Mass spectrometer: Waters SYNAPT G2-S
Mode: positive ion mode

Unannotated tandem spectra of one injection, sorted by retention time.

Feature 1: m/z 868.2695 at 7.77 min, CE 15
strong (>30%): 129.1023 136.0753 783.1899 820.6066 832.0739 833.9440 839.9969 859.1700 863.7372 865.5835

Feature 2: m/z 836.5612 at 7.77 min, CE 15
strong (>30%): 70.0648 120.0805 129.1029 656.3455 714.6400 744.0743 825.0950 827.3101 833.5945 834.5568

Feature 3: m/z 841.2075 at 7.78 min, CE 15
strong (>30%): 84.0806 86.0971 120.0805 129.1018 136.0756 738.4345 754.1078 778.2833 822.1903 836.2392

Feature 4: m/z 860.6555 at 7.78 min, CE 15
strong (>30%): 86.0966 784.0565 803.7188 810.1070 828.3882 832.1279 845.4484 854.7926 858.4485 860.6573

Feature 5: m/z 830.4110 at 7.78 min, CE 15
strong (>30%): 84.0808 120.0815 129.1016 736.4077 770.4888 792.5760 818.8188 819.9578 826.9735 827.8821

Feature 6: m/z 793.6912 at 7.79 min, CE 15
strong (>30%): 56.0330 86.0966 120.0806 129.1024 136.0753 700.3833 728.7768 740.1191 767.2552 790.0862

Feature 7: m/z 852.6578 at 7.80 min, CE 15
strong (>30%): 84.0805 86.0961 120.0806 129.1023 136.0759 791.9399 810.6846 813.7625 840.5608 850.1967

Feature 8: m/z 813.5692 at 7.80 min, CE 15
strong (>30%): 70.0656 120.0809 136.0752 754.4033 775.6252 778.2542 780.4131 795.4414 799.7296 805.6988

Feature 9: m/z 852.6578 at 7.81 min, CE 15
strong (>30%): 84.0812 86.0965 120.0809 129.1024 136.0752 745.3609 794.4442 845.7396 847.3671 849.3918

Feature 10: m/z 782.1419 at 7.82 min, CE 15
strong (>30%): 84.0802 86.0978 110.0715 120.0804 129.1022 136.0754 632.6898 758.6782 763.2078 773.4045

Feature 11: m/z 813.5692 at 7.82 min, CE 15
strong (>30%): 70.0652 129.1006 136.0754 718.5692 776.6893 781.1546 792.2623 797.0432 798.9942 808.5239

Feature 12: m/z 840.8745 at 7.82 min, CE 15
strong (>30%): 84.0807 110.0716 120.0809 129.1017 136.0751 804.0432 805.3088 809.2173 817.3115 837.7012

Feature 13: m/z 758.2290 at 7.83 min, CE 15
strong (>30%): 57.9825 70.0657 86.0967 120.0804 129.1015 136.0754 728.8197 730.5285 742.9973 756.0759

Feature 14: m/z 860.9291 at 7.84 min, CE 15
strong (>30%): 86.0974 129.1036 136.0762 797.5123 826.3829 835.2629 845.6718 849.9203 858.1904 859.2505

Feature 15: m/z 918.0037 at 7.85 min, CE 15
strong (>30%): 86.0962 120.0812 129.1023 136.0759 802.5327 897.6809 898.3726 907.2388 914.6865 916.4837

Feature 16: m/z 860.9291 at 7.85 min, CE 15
strong (>30%): 70.0648 84.0810 120.0804 129.1030 136.0756 723.2233 794.6682 836.1233 858.5186 859.3884

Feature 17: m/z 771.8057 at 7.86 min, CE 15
strong (>30%): 70.0644 84.0811 86.0966 120.0808 129.1014 694.7539 751.7665 757.6268 767.1437 768.5952

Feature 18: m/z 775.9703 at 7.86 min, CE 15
strong (>30%): 84.0807 86.0961 120.0817 129.1020 136.0759 735.0088 755.3334 767.1862 772.7502 773.4335

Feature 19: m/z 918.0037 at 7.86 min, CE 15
strong (>30%): 120.0808 757.7669 819.4799 881.0525 882.3197 891.0947 906.6157 907.6082 908.2068 917.9968

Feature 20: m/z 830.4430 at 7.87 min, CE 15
strong (>30%): 56.0575 61.0196 73.9188 120.0807 129.1016 711.1446 724.7757 787.8514 791.2215 807.2495

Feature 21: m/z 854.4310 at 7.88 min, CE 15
strong (>30%): 70.0654 110.0707 120.0804 129.1026 136.0755 761.1080 837.0888 846.9409 849.5573 854.4426

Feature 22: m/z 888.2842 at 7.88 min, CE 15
strong (>30%): 70.0651 86.0961 120.0802 129.1017 136.0751 249.2319 804.5764 861.6688 867.1908 881.5817

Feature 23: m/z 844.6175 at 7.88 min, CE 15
strong (>30%): 120.0808 129.1019 136.0762 793.0436 802.1914 808.9716 830.9881 835.5687 836.0325 842.1652

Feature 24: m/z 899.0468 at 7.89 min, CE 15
strong (>30%): 120.0806 129.1027 271.0939 655.4477 748.4082 813.5969 839.2748 843.6654 887.9194 892.0396

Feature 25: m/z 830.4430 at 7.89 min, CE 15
strong (>30%): 84.0807 86.0964 120.0816 129.1006 136.0758 744.1945 752.5908 791.2746 799.0581 826.6361

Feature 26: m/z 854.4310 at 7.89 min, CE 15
strong (>30%): 84.0803 86.0964 120.0807 129.1022 136.0753 159.0916 681.5120 803.4670 850.0095 850.6080

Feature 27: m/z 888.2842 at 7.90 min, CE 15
strong (>30%): 84.0803 86.0959 136.0749 704.8215 793.1422 807.4677 812.2424 849.0554 883.4250 886.1096

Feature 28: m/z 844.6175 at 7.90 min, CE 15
strong (>30%): 86.0966 120.0808 129.1022 136.0764 672.1270 772.3863 805.0834 830.2769 831.4237 840.8081

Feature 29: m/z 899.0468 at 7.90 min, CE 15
strong (>30%): 84.0811 86.0957 120.0816 129.1014 136.0753 750.0663 883.0644 886.3323 895.7423 896.9131

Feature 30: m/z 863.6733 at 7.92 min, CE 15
strong (>30%): 86.0960 120.0802 729.8049 759.5413 760.7563 775.0577 820.5834 822.3734 834.5565 856.3782
